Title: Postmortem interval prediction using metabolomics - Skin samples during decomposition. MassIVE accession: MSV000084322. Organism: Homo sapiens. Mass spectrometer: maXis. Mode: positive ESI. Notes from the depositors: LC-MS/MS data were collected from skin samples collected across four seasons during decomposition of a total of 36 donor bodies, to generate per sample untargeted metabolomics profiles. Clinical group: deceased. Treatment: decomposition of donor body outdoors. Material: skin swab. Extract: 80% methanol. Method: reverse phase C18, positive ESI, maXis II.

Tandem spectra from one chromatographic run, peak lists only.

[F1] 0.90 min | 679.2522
above 50% of base peak:
337.1047	365.1372
15-50%:
366.1396
below 15%:
182.0861	337.0111	338.1107	339.1206	365.0736	366.0794	367.1429

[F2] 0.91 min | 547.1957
above 50% of base peak:
337.1059
15-50%:
338.1099
below 15%:
233.0447	233.0750	249.0621	337.0293	338.0453	339.1120	365.1235	401.2325

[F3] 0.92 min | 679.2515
above 50% of base peak:
337.1089	365.1342
15-50%:
366.1412
below 15%:
252.0779	337.0196	337.0430	338.1063	341.1130	367.1052	453.9368

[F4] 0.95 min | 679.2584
above 50% of base peak:
365.1375
15-50%:
337.1044	366.1385
below 15%:
337.0189	338.0980	339.1077	366.0698	367.2153	400.1177	429.1268

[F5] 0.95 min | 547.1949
above 50% of base peak:
337.1056
15-50%:
233.0790	338.1052
below 15%:
157.0640	199.0615	234.0381	234.0812	252.0163	335.1906	506.2823

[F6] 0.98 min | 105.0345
above 50% of base peak:
105.0310
15-50%:
95.0505

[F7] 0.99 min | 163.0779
above 50% of base peak:
163.0741
15-50%:
105.0335
below 15%:
105.0152	107.0309	131.0447	146.0822

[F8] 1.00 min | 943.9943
above 50% of base peak:
943.9991
below 15%:
204.2331	334.7728	337.0992	338.0849	341.9096	612.7613	655.7816	659.1523	663.6859

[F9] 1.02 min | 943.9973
above 50% of base peak:
944.0028
below 15%:
183.0229	249.0541	392.9395	425.7404	428.0930	570.0038	589.9502	676.8569	694.7467

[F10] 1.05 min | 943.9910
above 50% of base peak:
943.9919
below 15%:
166.0523	318.8361	377.0920	434.9259	447.0365	568.9839	631.9514	705.0683	787.9095

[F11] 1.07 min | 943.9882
above 50% of base peak:
943.9772
below 15%:
181.0906	222.0353	261.0809	307.8919	366.9805	389.0209	564.9598	883.3826	941.4370

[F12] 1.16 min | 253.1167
above 50% of base peak:
253.1169
15-50%:
120.0778	166.0864	170.0553	219.1714	230.0445	231.0167
below 15%:
152.9411	234.2298	235.0964

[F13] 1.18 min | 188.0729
above 50% of base peak:
188.0712
15-50%:
101.0209	118.0666	146.0664	170.0547
below 15%:
154.8890	166.9877	169.0139

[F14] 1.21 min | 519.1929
above 50% of base peak:
188.0697	205.0948
15-50%:
188.0468	206.0970	337.1053
below 15%:
217.9508	320.9154	321.9083	338.0844	451.9717

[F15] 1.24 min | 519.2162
above 50% of base peak:
188.0683	205.1019
15-50%:
189.0852	206.1056	233.0812	337.0811	337.1118
below 15%:
213.0973	229.9074	283.1735

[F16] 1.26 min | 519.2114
above 50% of base peak:
188.0737	205.0990
15-50%:
189.0555	337.1050
below 15%:
188.0353	206.1062	276.1562	285.0691	366.9614	503.2610

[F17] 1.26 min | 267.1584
above 50% of base peak:
105.0291	109.0895	197.0127
15-50%:
93.0489	93.0676	126.9701	198.9843	259.1160
below 15%:
247.0626

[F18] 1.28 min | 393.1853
above 50% of base peak:
233.0772
15-50%:
234.0838	261.1064
below 15%:
179.0689	183.0996	184.1026	229.0265	240.0697	329.1525	347.1995

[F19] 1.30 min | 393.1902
above 50% of base peak:
233.0780
15-50%:
183.1002
below 15%:
92.0612	109.1068	164.9003	188.0724	199.0655	233.0221	234.0771	235.0566

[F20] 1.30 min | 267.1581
above 50% of base peak:
95.0535	183.1020	216.0265	249.1381	250.2256
15-50%:
99.0405	211.0208

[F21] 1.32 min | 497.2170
above 50% of base peak:
337.1050
15-50%:
338.1083
below 15%:
210.0540	261.1105	307.0945	337.0529	338.0589	365.0230	365.1003	495.2770

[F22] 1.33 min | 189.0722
above 50% of base peak:
146.0561	189.0737
15-50%:
91.0516	117.0727	119.0420	144.0730	147.0659	157.0187	170.9889	186.0938

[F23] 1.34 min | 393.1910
above 50% of base peak:
233.0804
15-50%:
183.0973	233.0504
below 15%:
163.0605	167.0249	205.0885	233.0087	234.0861	259.0843	342.2607

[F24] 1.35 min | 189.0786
above 50% of base peak:
146.0585	189.0769
15-50%:
91.0551	144.0767	148.0726	170.0517	171.1005

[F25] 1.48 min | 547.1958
above 50% of base peak:
337.1044
15-50%:
338.1112
below 15%:
163.0390	205.0979	233.0759	234.0795	337.0262	339.1001	378.0564	407.0372

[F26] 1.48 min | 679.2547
above 50% of base peak:
365.1369
15-50%:
337.1061	366.1382
below 15%:
338.0467	338.1096	339.0780	339.1057	365.0410	367.0576	367.1469

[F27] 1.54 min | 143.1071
above 50% of base peak:
96.0859	99.0316	107.0830
15-50%:
93.0664

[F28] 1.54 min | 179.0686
above 50% of base peak:
179.0683
below 15%:
179.1708	179.2141

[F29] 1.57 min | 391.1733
above 50% of base peak:
233.0781
15-50%:
167.0399	234.0886
below 15%:
217.0661	233.0242	242.0867	353.0615	368.2135	389.1975	389.2549

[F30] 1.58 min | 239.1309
above 50% of base peak:
163.0749
15-50%:
164.0806
below 15%:
89.0570	95.0832	117.0725	145.0225	162.9960	181.0850	182.0786	235.0412

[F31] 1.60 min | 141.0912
above 50% of base peak:
141.0884
15-50%:
97.0607
below 15%:
94.8934	95.0783	99.0406	107.0913	113.0927	123.0800	125.0931	131.9650

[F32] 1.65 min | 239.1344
above 50% of base peak:
163.0745
15-50%:
91.0532	133.0839	177.1050
below 15%:
105.0178	105.0344	121.0411	151.0826	164.0791	165.1714

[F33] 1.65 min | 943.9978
above 50% of base peak:
943.9882
below 15%:
195.0425	426.8855	494.9993	523.9487	524.2151	585.2374	858.0247	883.2609	902.0128

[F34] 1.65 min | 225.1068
above 50% of base peak:
225.1082
below 15%:
125.0814	178.1201	201.1352	207.0813	223.0863

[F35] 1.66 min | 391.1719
above 50% of base peak:
233.0806
15-50%:
149.0243
below 15%:
198.0701	210.0250	234.0778	245.0721	251.0310	261.1298	295.0766	388.2370

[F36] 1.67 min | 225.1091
above 50% of base peak:
179.1265	197.0558	207.1056	209.1471

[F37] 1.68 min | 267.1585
above 50% of base peak:
105.0298	163.1031	167.1026	183.0963	192.1103	201.1192	211.0681	249.1239	256.9140	265.1003

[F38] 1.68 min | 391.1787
above 50% of base peak:
233.0741
15-50%:
149.0285	181.0862	234.0746
below 15%:
105.0276	231.1549	233.0217	245.9878	307.1486	370.1538

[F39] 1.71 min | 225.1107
above 50% of base peak:
225.1094
15-50%:
106.0354
below 15%:
105.0292	127.1093	139.1000	179.0298	185.0475	190.9677	207.1480	208.1426

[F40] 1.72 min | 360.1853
above 50% of base peak:
163.0736
15-50%:
105.0306	164.0775	233.0570
below 15%:
162.9885	163.0269	200.0563	233.0908	247.1256	301.0045

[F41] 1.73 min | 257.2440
above 50% of base peak:
239.1511
15-50%:
99.0460	105.0325	117.0713	143.1011	163.0606	219.2090	233.0525	240.1461	247.0434

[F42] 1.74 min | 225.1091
above 50% of base peak:
225.1125
below 15%:
121.1042	130.0305	169.0939	208.1145	208.1767	209.1380

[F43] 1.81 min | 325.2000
above 50% of base peak:
325.2025
15-50%:
105.0356	155.1493	181.0256	249.1318	251.0938	283.2683	291.0300	299.0726	323.0796

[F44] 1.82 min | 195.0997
above 50% of base peak:
195.0965
below 15%:
121.0723	177.0506	179.0648

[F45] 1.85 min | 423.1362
above 50% of base peak:
291.0891
15-50%:
139.0420	292.0952
below 15%:
151.0453	223.0971	224.1703	225.1135	291.0055	292.0624	349.1728

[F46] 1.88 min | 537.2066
above 50% of base peak:
337.1039
15-50%:
338.1134
below 15%:
127.0403	218.1234	225.1051	256.9892	303.0953	325.1934	365.1319	535.1790

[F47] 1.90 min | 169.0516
above 50% of base peak:
169.0492
below 15%:
109.0286	140.9522	141.0541	151.1167	154.0253

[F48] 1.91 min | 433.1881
above 50% of base peak:
233.0781
below 15%:
160.9884	181.0182	181.0429	223.0895	224.0695	225.1113	226.1136	234.0808	235.0932

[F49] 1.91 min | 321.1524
above 50% of base peak:
303.1487
15-50%:
171.1074	199.0387	209.1671	213.1153	261.0705	287.1176	301.2164	319.1667	319.2225

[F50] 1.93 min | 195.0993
above 50% of base peak:
167.0733

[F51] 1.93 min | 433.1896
above 50% of base peak:
233.0808
15-50%:
223.0913	234.0786
below 15%:
181.0041	193.0609	225.1057	235.1099	237.1159	243.1296	365.1233

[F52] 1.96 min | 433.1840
above 50% of base peak:
233.0768
15-50%:
223.0967
below 15%:
118.0863	147.0824	196.1232	223.0653	224.0973	225.1094	227.0910	234.0801

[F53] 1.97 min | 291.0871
above 50% of base peak:
139.0385	165.0553
15-50%:
123.0406	138.9912	140.0472	161.0674	169.0561	207.0616	256.0536	283.0308

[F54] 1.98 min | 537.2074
above 50% of base peak:
337.1018
15-50%:
338.1056
below 15%:
82.8668	149.0602	223.0923	225.1078	325.2115	326.1969	339.0826	365.0905

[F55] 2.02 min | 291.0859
above 50% of base peak:
291.0869
15-50%:
119.0477	123.0421	139.0397	165.0576	178.9802	184.0723
below 15%:
140.0473	163.0361	271.1367

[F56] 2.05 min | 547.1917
above 50% of base peak:
337.1024
below 15%:
193.0459	233.0812	234.0768	303.0924	337.0202	338.0312	338.1077	339.1115	365.1359

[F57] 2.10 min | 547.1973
above 50% of base peak:
337.1047
15-50%:
338.1047
below 15%:
195.0745	201.1009	233.0839	235.0915	303.0787	336.9280	337.0072	339.1151

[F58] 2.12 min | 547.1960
above 50% of base peak:
337.1065
15-50%:
195.0877	338.1058
below 15%:
163.0396	196.0855	215.0275	233.0767	303.1258	338.0307	339.0790

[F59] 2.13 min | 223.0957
above 50% of base peak:
98.9526	105.0490	175.1279	176.0682	177.9885	183.0287	191.0747	216.0321

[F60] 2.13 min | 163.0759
above 50% of base peak:
163.0778
15-50%:
105.0337	106.0281
below 15%:
104.9996	117.0360	129.0905	135.0226	135.0441	161.0054
